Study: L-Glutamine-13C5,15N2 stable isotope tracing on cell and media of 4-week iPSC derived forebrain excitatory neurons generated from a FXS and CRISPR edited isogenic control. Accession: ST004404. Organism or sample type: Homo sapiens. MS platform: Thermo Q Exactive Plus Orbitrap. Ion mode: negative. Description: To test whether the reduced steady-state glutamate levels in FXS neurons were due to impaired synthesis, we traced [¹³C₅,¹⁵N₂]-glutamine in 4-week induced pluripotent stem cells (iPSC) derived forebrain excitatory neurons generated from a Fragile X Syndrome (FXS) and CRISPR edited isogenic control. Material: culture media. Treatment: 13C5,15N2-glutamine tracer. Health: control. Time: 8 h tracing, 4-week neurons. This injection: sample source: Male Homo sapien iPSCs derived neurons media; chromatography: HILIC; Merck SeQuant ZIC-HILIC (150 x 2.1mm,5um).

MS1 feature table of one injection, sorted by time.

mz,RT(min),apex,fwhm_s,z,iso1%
191.057,0.35,1.1e5,22,-,-
188.057,0.35,1.0e5,23,-,-
212.094,0.35,1.0e5,23,-,-
196.062,0.35,9.8e4,20,-,-
174.078,0.35,9.7e4,12,-,-
174.067,0.35,9.1e4,25,-,-
158.071,0.35,8.9e4,25,-,-
117.020,0.35,8.8e4,22,-,-
178.061,0.35,8.7e4,12,-,-
169.051,0.35,7.7e4,23,-,-
188.094,0.35,7.6e4,10,-,-
211.073,0.35,7.5e4,22,-,-
176.046,0.35,7.3e4,25,-,-
255.100,0.35,7.2e4,7,-,-
110.035,0.38,3.1e5,35,-,-
160.051,0.38,1.8e5,25,-,-
183.067,0.38,1.5e5,25,-,-
135.067,0.38,1.2e5,23,-,-
164.082,0.38,1.1e5,25,-,-
98.035,0.38,9.4e4,25,-,-
160.062,0.38,9.1e4,22,-,-
135.019,0.38,8.5e4,23,-,-
176.082,0.38,7.5e4,25,-,-
84.008,0.40,3.3e5,52,-,-
100.998,0.40,8.7e4,12,-,-
75.007,0.45,4.2e5,41,-,-
227.108,0.47,7.0e4,50,-,-
147.030,0.52,7.5e4,10,-,-
179.056,0.55,2.7e5,6,-,-
118.050,0.55,1.3e5,6,-,-
76.003,0.59,1.6e5,7,-,-
94.003,0.59,1.4e5,7,-,-
100.998,0.59,7.4e4,6,-,-
225.089,0.60,1.1e5,12,-,-
128.034,0.67,2.5e5,35,-,-
80.964,0.69,4.3e5,41,-,-
112.984,0.71,3.7e5,20,-,-
76.987,0.71,8.4e4,9,-,-
111.055,0.74,2.5e5,35,-,-
92.024,0.76,6.5e5,10,-,-
136.051,0.76,5.9e5,10,-,-
150.066,0.76,4.8e5,35,-,-
108.019,0.76,2.6e5,10,-,-
108.055,0.76,2.1e5,35,-,-
96.055,0.76,1.8e5,10,-,-
213.089,0.76,1.8e5,9,-,-
134.071,0.76,1.6e5,10,-,-
152.046,0.76,1.5e5,10,-,-
200.094,0.76,1.4e5,9,-,-
158.046,0.76,1.4e5,9,-,-
225.089,0.76,1.2e5,8,1,6
162.078,0.76,1.2e5,10,-,-
110.043,0.76,1.1e5,35,-,-
146.054,0.76,1.1e5,9,-,-
228.089,0.76,1.0e5,8,-,-
142.040,0.76,1.0e5,9,-,-
94.003,0.76,9.9e4,7,-,-
117.020,0.76,9.3e4,9,-,-
147.030,0.76,9.2e4,9,-,-
239.105,0.76,9.1e4,7,-,-
199.073,0.76,8.7e4,9,-,-
155.035,0.76,8.3e4,9,-,-
205.073,0.76,7.8e4,9,-,-
200.057,0.76,7.4e4,9,-,-
211.073,0.76,7.4e4,9,-,-
188.093,0.76,7.4e4,9,-,-
199.062,0.76,7.2e4,10,-,-
121.028,0.79,3.1e5,93,-,-
90.008,0.86,4.5e5,16,-,-
114.018,0.86,1.6e5,7,-,-
133.059,0.86,1.1e5,7,-,-
89.013,0.86,1.1e5,6,-,-
93.033,0.91,4.7e5,54,-,-
80.964,1.03,4.0e5,7,-,-
112.984,1.03,3.5e5,10,-,-
136.051,1.06,7.4e5,4,-,-
75.007,1.06,4.1e5,13,-,-
158.046,1.06,1.8e5,9,-,-
165.077,1.06,1.8e5,10,-,-
190.073,1.06,1.7e5,10,-,-
214.073,1.06,1.6e5,10,-,-
135.030,1.06,1.6e5,6,-,-
164.082,1.06,1.5e5,9,-,-
191.057,1.06,1.5e5,10,-,-
156.056,1.06,1.4e5,10,-,-
228.089,1.06,1.4e5,6,1,4
188.057,1.06,1.4e5,10,-,-
174.078,1.06,1.3e5,9,-,-
147.030,1.06,1.3e5,9,-,-
159.030,1.06,1.2e5,9,-,-
155.035,1.06,1.1e5,10,-,-
162.030,1.06,1.1e5,9,-,-
169.051,1.06,1.0e5,10,-,-
241.084,1.06,1.0e5,4,-,-
200.057,1.06,1.0e5,10,-,-
199.073,1.06,9.7e4,20,-,-
188.093,1.06,9.7e4,9,-,-
205.073,1.06,9.6e4,10,-,-
117.045,1.06,9.1e4,10,-,-
243.100,1.06,9.0e4,6,-,-
